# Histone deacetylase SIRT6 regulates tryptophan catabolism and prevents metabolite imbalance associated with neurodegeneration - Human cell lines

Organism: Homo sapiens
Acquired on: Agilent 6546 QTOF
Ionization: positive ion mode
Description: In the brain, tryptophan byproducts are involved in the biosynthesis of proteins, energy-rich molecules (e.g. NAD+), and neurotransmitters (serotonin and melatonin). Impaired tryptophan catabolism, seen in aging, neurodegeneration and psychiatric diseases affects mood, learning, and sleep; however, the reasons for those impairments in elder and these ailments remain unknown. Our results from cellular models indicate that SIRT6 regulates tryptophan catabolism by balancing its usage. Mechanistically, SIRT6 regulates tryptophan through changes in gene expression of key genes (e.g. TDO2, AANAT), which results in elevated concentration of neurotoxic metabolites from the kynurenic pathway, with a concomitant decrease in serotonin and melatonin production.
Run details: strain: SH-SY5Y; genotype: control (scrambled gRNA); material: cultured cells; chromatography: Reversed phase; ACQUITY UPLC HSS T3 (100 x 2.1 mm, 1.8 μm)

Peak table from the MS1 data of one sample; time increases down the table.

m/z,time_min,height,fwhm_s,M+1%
327.089,2.33,2.4e4,10,-
236.997,2.33,2.3e4,16,-
278.116,2.33,2.0e4,5,-
708.078,2.33,2.0e4,14,-
723.067,2.33,1.9e4,10,-
513.989,2.33,1.6e4,10,-
489.952,2.33,1.6e4,21,-
491.949,2.33,1.3e4,20,-
595.929,2.35,6.5e4,9,16
335.156,2.35,4.7e4,9,22
175.118,2.35,4.4e4,14,-
379.120,2.35,3.2e4,9,-
705.041,2.35,2.8e4,8,-
527.111,2.35,2.8e4,11,-
283.126,2.35,2.6e4,11,-
147.112,2.35,2.5e4,83,-
585.070,2.35,2.3e4,9,-
373.025,2.35,2.2e4,10,-
727.023,2.35,1.6e4,5,-
567.959,2.35,1.5e4,14,-
437.078,2.35,1.4e4,6,-
472.002,2.35,1.3e4,13,-
347.097,2.35,1.2e4,6,-
293.073,2.37,9.1e4,5,-
271.092,2.37,9.0e4,5,-
232.024,2.37,6.4e4,5,-
249.180,2.37,6.3e4,15,14
371.192,2.37,5.7e4,6,-
447.055,2.37,5.5e4,6,-
739.181,2.37,5.2e4,9,28
219.026,2.37,4.2e4,11,-
185.032,2.37,4.1e4,10,-
482.217,2.37,3.9e4,6,-
505.014,2.37,3.8e4,6,-
674.033,2.37,3.8e4,24,-
132.308,2.37,3.4e4,16,-
365.118,2.37,3.3e4,6,-
749.005,2.37,3.2e4,8,-
87.106,2.37,3.1e4,14,-
823.101,2.37,3.1e4,8,-
307.159,2.37,3.1e4,6,-
416.259,2.37,2.8e4,6,-
132.384,2.37,2.6e4,15,-
598.134,2.37,2.6e4,6,-
432.237,2.37,2.5e4,6,-
254.006,2.37,2.5e4,5,-
302.011,2.37,2.4e4,8,-
341.137,2.37,2.3e4,5,-
132.430,2.37,2.1e4,13,-
867.065,2.37,2.1e4,8,37
438.241,2.37,2.1e4,6,-
132.416,2.37,2.1e4,13,-
600.132,2.37,2.0e4,5,-
132.461,2.37,2.0e4,13,-
643.029,2.37,1.8e4,6,-
132.493,2.37,1.8e4,14,-
460.232,2.37,1.7e4,5,-
656.093,2.37,1.6e4,6,-
527.954,2.37,1.6e4,79,-
244.053,2.37,1.5e4,9,-
132.506,2.37,1.5e4,11,-
345.115,2.37,1.5e4,5,-
845.084,2.37,1.4e4,5,-
806.964,2.37,1.3e4,5,-
545.978,2.37,1.3e4,29,-
312.164,2.37,1.2e4,13,-
305.170,2.39,9.3e4,5,-
291.982,2.39,9.0e4,9,-
445.058,2.39,8.4e4,6,-
334.146,2.39,6.9e4,10,-
293.979,2.39,5.5e4,9,-
142.938,2.39,5.4e4,23,-
87.093,2.39,4.8e4,11,-
503.017,2.39,4.6e4,6,-
366.115,2.39,4.2e4,5,-
132.323,2.39,3.8e4,16,-
351.938,2.39,3.6e4,9,-
540.176,2.39,3.6e4,6,-
349.941,2.39,3.6e4,9,-
270.000,2.39,3.0e4,16,-
192.039,2.39,3.0e4,10,-
132.353,2.39,2.9e4,15,-
132.338,2.39,2.8e4,16,-
562.972,2.39,2.8e4,6,-
158.165,2.39,2.7e4,13,-
296.014,2.39,2.5e4,8,-
198.019,2.39,2.5e4,9,-
344.133,2.39,2.4e4,5,-
132.369,2.39,2.4e4,14,-
560.976,2.39,2.0e4,5,-
271.997,2.39,1.9e4,16,-
317.996,2.39,1.7e4,6,-
367.116,2.39,1.7e4,5,-
653.054,2.39,1.6e4,18,-
658.090,2.39,1.5e4,5,-
353.935,2.39,1.4e4,9,-
620.931,2.39,1.4e4,9,-
155.095,2.39,1.3e4,8,-
132.251,2.42,9.3e4,14,-
334.196,2.42,8.3e4,5,18
